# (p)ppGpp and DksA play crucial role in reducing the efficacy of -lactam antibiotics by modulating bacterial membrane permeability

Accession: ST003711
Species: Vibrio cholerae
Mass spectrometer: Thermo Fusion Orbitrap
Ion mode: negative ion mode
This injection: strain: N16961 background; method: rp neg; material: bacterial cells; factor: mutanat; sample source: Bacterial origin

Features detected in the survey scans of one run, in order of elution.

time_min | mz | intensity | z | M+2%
2.03 | 303.9137 | 3.3e4 | - | -
2.03 | 179.9362 | 2.6e4 | - | -
2.03 | 129.0556 | 2.1e4 | - | -
2.03 | 224.9214 | 1.9e4 | - | -
2.03 | 137.0355 | 1.2e4 | - | -
2.03 | 215.1038 | 1.0e4 | - | -
2.03 | 148.0614 | 7.8e3 | - | -
2.03 | 488.8288 | 7.3e3 | - | -
2.03 | 208.9317 | 6.2e3 | - | -
2.03 | 223.9629 | 5.6e3 | - | -
2.03 | 194.8557 | 5.4e3 | - | -
2.03 | 363.8931 | 4.9e3 | - | -
2.03 | 190.8883 | 4.9e3 | - | -
2.03 | 294.9535 | 4.8e3 | - | -
2.03 | 507.1403 | 4.7e3 | - | -
2.03 | 275.0888 | 4.4e3 | - | -
2.03 | 191.9300 | 3.8e3 | - | -
2.06 | 146.9232 | 3.5e4 | - | -
2.06 | 132.8677 | 3.5e4 | - | -
2.06 | 134.8647 | 2.6e4 | - | -
2.06 | 134.0470 | 2.5e4 | - | -
2.06 | 205.9359 | 1.8e4 | - | -
2.06 | 226.9093 | 1.3e4 | - | -
2.06 | 356.8308 | 1.1e4 | - | -
2.06 | 292.9090 | 1.0e4 | - | -
2.06 | 228.9047 | 7.5e3 | - | -
2.06 | 325.9012 | 7.1e3 | - | -
2.06 | 398.0486 | 4.5e3 | - | -
2.06 | 343.8674 | 4.0e3 | - | -
2.06 | 329.8387 | 3.9e3 | - | -
2.06 | 327.8773 | 3.7e3 | - | -
2.06 | 168.8870 | 3.1e3 | - | -
2.06 | 402.9951 | 2.8e3 | - | -
2.09 | 257.9138 | 3.0e4 | - | -
2.09 | 267.9995 | 1.7e4 | - | -
2.09 | 91.0147 | 9.7e3 | - | -
2.09 | 314.0049 | 8.8e3 | - | -
2.09 | 295.9054 | 5.6e3 | - | -
2.09 | 369.8440 | 5.0e3 | - | -
2.09 | 391.8880 | 4.9e3 | - | -
2.09 | 209.0043 | 4.0e3 | - | -
2.09 | 162.9334 | 4.0e3 | - | -
2.09 | 244.8846 | 3.4e3 | - | -
2.12 | 150.9828 | 1.6e4 | - | -
2.12 | 198.9364 | 1.2e4 | - | -
2.12 | 215.0185 | 5.6e3 | - | -
2.12 | 170.0458 | 4.6e3 | - | -
2.12 | 183.9131 | 4.1e3 | - | -
2.12 | 246.9653 | 3.4e3 | - | -
2.12 | 104.9278 | 2.9e3 | - | -
2.12 | 393.8499 | 2.8e3 | - | -
2.15 | 117.9357 | 5.8e3 | - | -
2.15 | 492.8057 | 5.1e3 | - | -
2.15 | 247.8925 | 4.6e3 | - | -
2.15 | 143.8650 | 4.0e3 | - | -
2.18 | 206.9887 | 3.8e4 | - | -
2.18 | 257.0280 | 2.2e4 | - | -
2.18 | 147.0298 | 2.1e4 | - | -
2.18 | 279.8579 | 1.8e4 | - | -
2.18 | 216.9442 | 1.8e4 | - | -
2.18 | 241.8842 | 1.7e4 | - | -
2.18 | 329.9294 | 1.4e4 | - | -
2.18 | 233.9469 | 1.4e4 | - | -
2.18 | 274.9764 | 1.4e4 | - | -
2.18 | 243.8813 | 1.3e4 | - | -
2.18 | 169.8336 | 6.7e3 | - | -
2.18 | 196.9599 | 6.4e3 | - | -
2.18 | 268.9594 | 6.1e3 | - | -
2.18 | 342.8250 | 5.8e3 | - | -
2.18 | 159.8867 | 5.4e3 | - | -
2.18 | 172.8302 | 4.1e3 | - | -
2.18 | 212.8846 | 4.1e3 | - | -
2.18 | 201.1132 | 3.4e3 | - | -
2.18 | 233.9354 | 3.4e3 | - | -
2.18 | 191.9316 | 3.3e3 | - | -
2.18 | 257.9189 | 3.3e3 | - | -
2.18 | 94.9948 | 2.9e3 | - | -
2.20 | 195.8108 | 3.8e4 | - | -
2.20 | 99.0086 | 3.8e4 | - | -
2.20 | 204.0336 | 3.8e4 | - | -
2.20 | 199.8050 | 2.2e4 | - | -
2.20 | 277.8610 | 1.8e4 | - | -
2.20 | 174.9778 | 1.8e4 | - | -
2.20 | 144.0301 | 1.7e4 | - | -
2.20 | 232.9884 | 1.6e4 | - | -
2.20 | 311.9242 | 1.5e4 | - | -
2.20 | 200.9718 | 1.3e4 | - | -
2.20 | 251.9131 | 1.2e4 | - | -
2.20 | 325.0890 | 9.8e3 | - | -
2.20 | 204.9934 | 9.6e3 | - | -
2.20 | 191.8550 | 8.7e3 | - | -
2.20 | 226.0155 | 8.4e3 | - | -
2.20 | 223.9789 | 8.3e3 | - | -
2.20 | 218.9446 | 8.2e3 | - | -
2.20 | 201.9061 | 8.1e3 | - | -
2.20 | 126.0559 | 7.1e3 | - | -
2.20 | 257.9474 | 5.5e3 | - | -
2.20 | 218.8759 | 4.8e3 | - | -
2.20 | 82.0660 | 3.9e3 | - | -
2.20 | 511.7925 | 3.4e3 | - | -
2.20 | 193.8155 | 3.3e3 | - | -
2.23 | 90.9926 | 1.6e4 | - | -
2.23 | 216.8804 | 1.5e4 | - | -
2.23 | 275.9187 | 1.1e4 | - | -
2.23 | 91.2348 | 7.5e3 | - | -
2.23 | 90.7729 | 7.1e3 | - | -
2.23 | 186.8976 | 6.0e3 | - | -
2.23 | 361.8724 | 3.8e3 | - | -
2.23 | 324.8588 | 3.7e3 | - | -
2.23 | 163.9134 | 3.6e3 | - | -
2.23 | 258.9517 | 2.9e3 | - | -
2.26 | 112.9991 | 1.6e4 | - | -
2.26 | 308.0989 | 1.5e4 | - | -
2.26 | 167.8366 | 7.1e3 | - | -
2.26 | 389.0791 | 6.9e3 | - | -
2.26 | 262.0934 | 5.2e3 | - | -
2.26 | 156.8947 | 4.4e3 | - | -
2.26 | 155.0348 | 4.4e3 | - | -
2.26 | 214.8925 | 4.1e3 | - | -
2.26 | 158.8466 | 3.9e3 | - | -
2.26 | 157.8629 | 3.6e3 | - | -
2.26 | 387.1146 | 3.2e3 | - | -
2.26 | 385.8677 | 3.2e3 | - | -
2.29 | 232.9319 | 1.1e4 | - | -
2.29 | 164.9474 | 1.0e4 | - | -
2.29 | 219.8627 | 9.9e3 | - | -
2.29 | 184.9159 | 8.8e3 | - | -
2.29 | 424.8183 | 7.7e3 | - | -
2.29 | 153.8999 | 5.3e3 | - | -
2.29 | 392.8685 | 4.9e3 | - | -
2.29 | 403.8787 | 4.6e3 | - | -
2.29 | 443.8308 | 3.5e3 | - | -
2.29 | 366.8699 | 3.1e3 | - | -
2.29 | 177.8447 | 3.0e3 | - | -
2.32 | 240.9028 | 7.1e3 | - | -
2.32 | 346.0559 | 6.8e3 | - | -
2.32 | 342.0961 | 6.4e3 | - | -
2.32 | 217.8502 | 4.5e3 | - | -
2.32 | 411.8814 | 4.2e3 | - | -
2.32 | 246.9653 | 3.9e3 | - | -
2.32 | 617.2264 | 3.8e3 | - | -
2.32 | 141.0192 | 3.2e3 | - | -
2.35 | 196.9437 | 5.0e3 | - | -
2.35 | 291.8838 | 4.8e3 | - | -
2.35 | 174.8871 | 4.0e3 | - | -
2.35 | 250.1451 | 2.7e3 | - | -
2.35 | 176.9603 | 2.6e3 | - | -
2.38 | 324.9891 | 1.9e4 | - | -
2.38 | 218.0671 | 1.4e4 | - | -
2.38 | 370.9945 | 8.8e3 | - | -
2.38 | 392.9768 | 8.0e3 | - | -
2.38 | 327.9974 | 4.8e3 | - | -
2.38 | 460.9642 | 4.6e3 | - | -
2.38 | 265.0444 | 4.4e3 | - | -
2.38 | 442.9591 | 4.3e3 | - | -
2.38 | 192.9589 | 4.0e3 | - | -
2.38 | 90.7736 | 3.6e3 | - | -
2.38 | 155.0712 | 3.3e3 | - | -
2.41 | 316.0416 | 1.9e4 | - | -
2.41 | 238.0253 | 8.3e3 | - | -
2.41 | 325.9971 | 5.7e3 | - | -
2.41 | 134.9878 | 5.6e3 | - | -
2.41 | 383.1227 | 5.2e3 | - | -
2.41 | 264.0281 | 4.9e3 | - | -
2.41 | 102.0276 | 3.3e3 | - | -
2.44 | 244.0595 | 2.1e4 | - | -
2.44 | 405.9011 | 2.0e4 | - | -
2.44 | 403.9040 | 1.8e4 | - | -
2.44 | 134.8660 | 1.3e4 | - | -
2.44 | 540.0436 | 1.2e4 | - | -
2.44 | 472.9626 | 9.6e3 | - | -
2.44 | 152.0352 | 7.8e3 | - | -
2.44 | 410.9749 | 7.4e3 | - | -
2.44 | 424.1366 | 6.9e3 | - | -
2.44 | 394.9461 | 6.7e3 | - | -
2.44 | 140.0351 | 5.4e3 | - | -
2.44 | 427.0188 | 4.5e3 | - | -
2.44 | 310.0246 | 4.4e3 | - | -
2.44 | 280.0360 | 3.9e3 | - | -
2.47 | 342.9873 | 2.7e4 | - | -
2.47 | 319.0785 | 2.5e4 | - | -
2.47 | 369.9243 | 2.4e4 | - | -
2.47 | 360.9983 | 2.3e4 | - | -
2.47 | 341.0392 | 2.0e4 | - | -
2.47 | 110.0246 | 1.5e4 | - | -
2.47 | 301.0211 | 1.4e4 | - | -
2.47 | 341.0299 | 1.4e4 | - | -
2.47 | 333.0319 | 1.3e4 | - | -
2.47 | 404.9750 | 1.3e4 | - | -
2.47 | 383.9904 | 1.2e4 | - | -
2.47 | 88.9879 | 1.1e4 | - | -
2.47 | 331.0366 | 1.1e4 | - | -
2.47 | 333.0941 | 9.0e3 | - | -
2.47 | 487.1318 | 7.9e3 | - | -
2.47 | 608.0310 | 7.1e3 | - | -
2.47 | 390.9930 | 6.2e3 | - | -
2.47 | 248.0776 | 3.6e3 | - | -
2.47 | 242.0569 | 3.2e3 | - | -
2.50 | 455.9724 | 2.9e4 | - | -
2.50 | 377.9561 | 2.7e4 | 1 | -
2.50 | 359.0315 | 2.5e4 | - | -
2.50 | 200.0564 | 2.2e4 | - | -
2.50 | 437.9673 | 1.9e4 | - | -
2.50 | 328.0400 | 1.6e4 | - | -
2.50 | 307.0554 | 1.5e4 | - | -
2.50 | 215.0197 | 1.4e4 | - | -
2.50 | 290.0652 | 1.3e4 | - | -
2.50 | 327.0238 | 1.1e4 | - | -
2.50 | 347.0265 | 7.9e3 | - | -
2.50 | 445.9435 | 7.7e3 | - | -
2.50 | 395.0113 | 5.6e3 | - | -
2.50 | 244.1303 | 4.9e3 | - | -
2.50 | 371.0056 | 4.6e3 | - | -
2.50 | 373.0203 | 4.2e3 | - | -
2.50 | 250.9211 | 3.3e3 | - | -
2.53 | 369.0085 | 1.3e4 | - | -
2.53 | 477.9543 | 1.1e4 | - | -
2.53 | 385.9895 | 6.7e3 | - | -
2.53 | 124.0402 | 5.6e3 | - | -
2.53 | 68.9955 | 4.7e3 | - | -
2.53 | 371.9214 | 4.6e3 | - | -
2.53 | 289.1281 | 3.5e3 | - | -
2.53 | 228.9635 | 3.2e3 | - | -
2.53 | 158.0458 | 3.1e3 | - | -
2.53 | 289.0061 | 2.9e3 | - | -
2.56 | 396.0275 | 1.2e4 | - | -
2.56 | 427.9385 | 6.9e3 | - | -
2.56 | 505.9549 | 4.7e3 | - | -
2.56 | 127.0763 | 2.8e3 | - | -
2.56 | 125.0242 | 2.8e3 | - | -
2.59 | 173.9261 | 1.4e4 | - | -
2.59 | 169.0869 | 4.6e3 | - | -
2.59 | 181.9174 | 3.7e3 | - | -
2.59 | 160.8437 | 3.3e3 | - | -
2.62 | 245.8950 | 1.9e4 | - | -
2.62 | 91.0142 | 1.6e4 | - | -
2.62 | 190.0179 | 8.5e3 | - | -
2.62 | 182.9193 | 5.6e3 | - | -
2.62 | 135.0306 | 5.1e3 | - | -
2.62 | 278.8536 | 3.0e3 | - | -
2.65 | 149.0242 | 6.8e3 | - | -
2.65 | 152.9253 | 3.0e3 | - | -
2.68 | 404.1313 | 6.2e3 | - | -
2.68 | 114.9896 | 5.5e3 | - | -
2.68 | 91.2347 | 4.9e3 | - | -
2.68 | 263.9555 | 4.4e3 | - | -
2.68 | 360.0718 | 4.4e3 | - | -
2.68 | 257.9548 | 4.0e3 | - | -
2.68 | 173.1182 | 3.9e3 | - | -
2.68 | 182.9547 | 3.3e3 | - | -
2.68 | 159.8867 | 3.1e3 | - | -
2.68 | 680.1011 | 2.8e3 | - | -
2.71 | 321.0154 | 2.7e4 | - | -
2.71 | 276.0177 | 2.3e4 | - | -
2.71 | 217.1194 | 1.8e4 | - | -
2.71 | 342.9973 | 1.3e4 | - | -
2.71 | 389.0030 | 1.2e4 | - | -
2.71 | 278.0182 | 1.1e4 | - | -
2.71 | 210.9497 | 8.5e3 | - | -
2.71 | 410.9848 | 6.4e3 | - | -
2.71 | 438.9851 | 4.8e3 | - | -
2.71 | 197.8522 | 4.3e3 | - | -
2.71 | 338.0054 | 4.1e3 | - | -
2.71 | 334.8800 | 3.2e3 | - | -
2.74 | 456.9902 | 8.3e3 | - | -
2.74 | 324.9924 | 7.9e3 | - | -
2.74 | 292.0001 | 6.7e3 | - | -
2.74 | 280.0136 | 6.5e3 | - | -
2.74 | 186.9294 | 5.9e3 | - | -
2.74 | 130.0871 | 5.1e3 | - | -
2.74 | 301.9183 | 3.4e3 | - | -
2.74 | 74.0246 | 3.3e3 | - | -
2.77 | 464.0982 | 6.2e3 | - | -
2.77 | 245.1144 | 5.8e3 | - | -
2.77 | 88.0120 | 3.5e3 | - | -
2.77 | 161.8940 | 3.0e3 | - | -
2.77 | 274.8591 | 2.8e3 | - | -
2.77 | 104.9279 | 2.5e3 | - | -
2.79 | 297.0858 | 1.2e4 | - | -
2.79 | 209.9491 | 1.2e4 | - | -
2.79 | 177.0404 | 5.8e3 | - | -
2.79 | 231.9437 | 4.9e3 | - | -
2.79 | 232.9446 | 4.0e3 | - | -
2.79 | 554.8339 | 2.5e3 | - | -
2.82 | 90.9951 | 1.1e4 | - | -
2.82 | 283.9134 | 5.7e3 | - | -
2.82 | 130.0331 | 4.4e3 | - | -
2.82 | 257.9191 | 3.9e3 | - | -
2.82 | 269.9066 | 3.4e3 | - | -
2.82 | 437.8314 | 3.3e3 | - | -
2.82 | 94.9249 | 3.2e3 | - | -
2.82 | 183.9131 | 3.1e3 | - | -
2.85 | 82.9717 | 3.5e4 | - | -
2.85 | 90.9928 | 1.6e4 | - | -
2.85 | 223.8396 | 8.2e3 | - | -
2.85 | 355.9951 | 7.4e3 | - | -
2.85 | 350.9285 | 4.9e3 | - | -
2.85 | 85.0293 | 3.9e3 | - | -
2.85 | 437.8489 | 3.7e3 | - | -
2.85 | 365.8890 | 2.9e3 | - | -
2.88 | 174.0230 | 2.7e4 | - | -
2.88 | 242.0106 | 2.2e4 | - | -
2.88 | 91.0133 | 1.3e4 | - | -
2.88 | 259.0008 | 6.6e3 | - | -
2.88 | 162.8933 | 6.0e3 | - | -
2.88 | 258.0751 | 5.9e3 | - | -
2.88 | 307.8959 | 5.3e3 | - | -
2.88 | 246.8645 | 4.7e3 | - | -
2.88 | 284.8384 | 4.0e3 | - | -
2.88 | 613.1524 | 3.6e3 | - | -
2.88 | 209.9269 | 3.2e3 | - | -
2.88 | 201.8021 | 3.2e3 | - | -
2.88 | 165.8943 | 3.0e3 | - | -
2.88 | 369.8611 | 2.9e3 | - | -
2.88 | 303.8963 | 2.7e3 | - | -
2.88 | 247.8925 | 2.3e3 | - | -
2.91 | 245.8950 | 2.0e4 | - | -
2.91 | 91.0140 | 1.4e4 | - | -
2.91 | 342.0557 | 7.4e3 | - | -
2.91 | 396.8914 | 6.9e3 | - | -
2.91 | 179.9811 | 5.4e3 | - | -
2.91 | 161.8756 | 3.8e3 | - | -
2.91 | 357.8729 | 3.2e3 | - | -
2.94 | 321.0495 | 3.1e4 | - | -
2.94 | 279.0600 | 2.0e4 | - | -
2.94 | 325.0655 | 1.5e4 | - | -
2.94 | 350.0761 | 1.3e4 | - | -
2.94 | 239.0673 | 8.9e3 | - | -
2.94 | 347.0475 | 8.4e3 | - | -
2.94 | 222.8424 | 3.2e3 | - | -
2.97 | 133.0505 | 2.8e4 | - | -
2.97 | 320.9039 | 7.2e3 | - | -
2.97 | 205.0354 | 6.4e3 | - | -
2.97 | 73.0293 | 4.6e3 | - | -
2.97 | 595.6638 | 4.3e3 | - | -
2.97 | 90.7730 | 3.5e3 | - | -
2.97 | 377.8440 | 2.9e3 | - | -
3.00 | 134.0471 | 3.1e4 | - | -
3.00 | 103.0399 | 1.4e4 | - | -
3.00 | 216.8771 | 1.4e4 | - | -
3.00 | 162.9823 | 1.3e4 | - | -
3.00 | 118.9924 | 6.0e3 | - | -
3.00 | 403.8787 | 4.5e3 | - | -
3.00 | 199.0976 | 4.3e3 | - | -
3.00 | 174.0019 | 4.0e3 | - | -
3.00 | 376.0665 | 4.0e3 | - | -
3.00 | 364.0377 | 3.7e3 | - | -
3.00 | 296.9477 | 3.1e3 | - | -
3.00 | 278.8533 | 3.0e3 | - | -
3.03 | 252.9968 | 3.1e4 | - | -
3.03 | 281.9501 | 2.6e4 | - | -
3.03 | 261.8925 | 2.4e4 | - | -
3.03 | 215.8869 | 2.1e4 | - | -
3.03 | 235.9446 | 1.8e4 | - | -
3.03 | 225.9157 | 1.7e4 | - | -
3.03 | 271.9213 | 1.7e4 | - | -
3.03 | 263.8896 | 1.5e4 | - | -
3.03 | 217.8840 | 1.4e4 | - | -
3.03 | 253.8607 | 1.3e4 | - | -
3.03 | 311.8750 | 1.0e4 | - | -
3.03 | 313.8720 | 8.6e3 | - | -
3.03 | 321.9040 | 7.5e3 | - | -
3.03 | 225.0018 | 7.4e3 | - | -
3.03 | 253.9552 | 6.1e3 | - | -
3.03 | 273.9184 | 6.0e3 | - | -
3.03 | 343.8674 | 5.3e3 | - | -
3.03 | 323.9095 | 5.0e3 | - | -
3.03 | 286.9084 | 4.4e3 | - | -
3.03 | 255.8578 | 4.2e3 | - | -
3.03 | 443.8310 | 3.7e3 | - | -
3.03 | 196.9218 | 3.4e3 | - | -
3.03 | 151.0400 | 3.4e3 | - | -
3.03 | 182.9546 | 3.2e3 | - | -
3.03 | 92.0097 | 2.5e3 | - | -
3.06 | 119.9468 | 3.9e4 | - | -
3.06 | 197.9632 | 1.2e4 | - | -
3.06 | 251.8636 | 1.1e4 | - | -
3.06 | 162.0421 | 9.4e3 | - | -
3.06 | 655.1090 | 8.3e3 | - | -
3.06 | 664.0567 | 6.8e3 | - | -
3.06 | 173.5496 | 5.5e3 | - | -
3.06 | 141.0192 | 3.1e3 | - | -
3.06 | 163.9134 | 3.0e3 | - | -
3.06 | 179.0349 | 3.0e3 | - | -
3.06 | 212.8846 | 2.9e3 | - | -
3.09 | 117.9285 | 3.7e4 | - | -
3.09 | 117.0192 | 3.5e4 | - | -
3.09 | 633.1271 | 2.7e4 | 1 | -
3.09 | 90.9953 | 1.1e4 | - | -
3.09 | 246.0620 | 9.4e3 | - | -
3.09 | 124.0402 | 6.0e3 | - | -
3.09 | 320.8865 | 5.4e3 | - | -
3.09 | 373.1730 | 5.0e3 | - | -
3.09 | 171.1026 | 4.8e3 | - | -
3.12 | 161.0454 | 1.9e4 | - | -
3.12 | 302.8990 | 7.7e3 | - | -
3.12 | 401.9257 | 6.6e3 | - | -
3.12 | 492.8057 | 5.5e3 | - | -
3.12 | 228.9048 | 5.0e3 | - | -
3.12 | 363.8930 | 4.3e3 | - | -
